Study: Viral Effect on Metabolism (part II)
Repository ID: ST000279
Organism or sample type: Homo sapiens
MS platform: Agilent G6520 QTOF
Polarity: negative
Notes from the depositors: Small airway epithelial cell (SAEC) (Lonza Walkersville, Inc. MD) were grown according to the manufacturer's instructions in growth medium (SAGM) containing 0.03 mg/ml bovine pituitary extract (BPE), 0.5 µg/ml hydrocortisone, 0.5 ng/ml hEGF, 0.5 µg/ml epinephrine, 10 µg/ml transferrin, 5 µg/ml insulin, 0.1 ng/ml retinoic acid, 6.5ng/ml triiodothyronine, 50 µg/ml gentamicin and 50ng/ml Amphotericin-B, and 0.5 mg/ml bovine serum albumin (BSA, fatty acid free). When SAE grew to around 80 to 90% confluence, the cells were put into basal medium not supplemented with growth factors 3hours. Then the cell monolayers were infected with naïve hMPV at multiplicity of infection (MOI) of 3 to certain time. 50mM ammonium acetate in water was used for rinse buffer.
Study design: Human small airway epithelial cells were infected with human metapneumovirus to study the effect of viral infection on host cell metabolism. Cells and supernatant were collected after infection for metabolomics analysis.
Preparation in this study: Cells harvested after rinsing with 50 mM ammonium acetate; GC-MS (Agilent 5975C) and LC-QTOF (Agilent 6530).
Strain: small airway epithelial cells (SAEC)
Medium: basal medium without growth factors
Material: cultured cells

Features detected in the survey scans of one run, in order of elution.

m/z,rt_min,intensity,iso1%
564.396,2.78,1.3e3,-
528.271,2.80,2.5e3,-
562.379,2.80,1.9e3,-
1141.664,2.80,1.9e3,63
819.526,2.80,1.8e3,-
424.114,2.80,1.7e3,-
585.178,2.80,1.7e3,-
461.044,2.80,1.5e3,-
400.112,2.80,1.5e3,-
780.571,2.80,1.3e3,-
594.961,2.82,3.3e3,-
793.503,2.82,3.0e3,56
504.272,2.82,2.1e3,-
530.965,2.82,2.0e3,-
529.263,2.82,1.2e3,-
1113.636,2.83,3.0e3,66
544.965,2.83,2.9e3,-
754.551,2.83,1.5e3,-
768.520,2.83,1.5e3,-
1139.649,2.83,1.4e3,80
767.491,2.85,2.9e3,-
534.349,2.85,1.8e3,-
1087.621,2.87,3.3e3,60
741.481,2.87,1.8e3,-
729.542,2.87,1.7e3,-
759.148,2.87,1.3e3,-
280.984,2.88,3.5e3,-
541.341,2.88,2.5e3,-
759.518,2.88,1.9e3,48
778.556,2.88,1.4e3,-
585.366,2.88,1.3e3,-
532.331,2.88,1.3e3,-
497.314,2.90,3.5e3,31
707.350,2.90,1.7e3,-
499.131,2.90,1.6e3,-
715.485,2.90,1.3e3,-
751.377,2.90,1.3e3,-
530.321,2.92,3.8e3,38
806.429,2.92,3.3e3,-
691.453,2.92,1.5e3,-
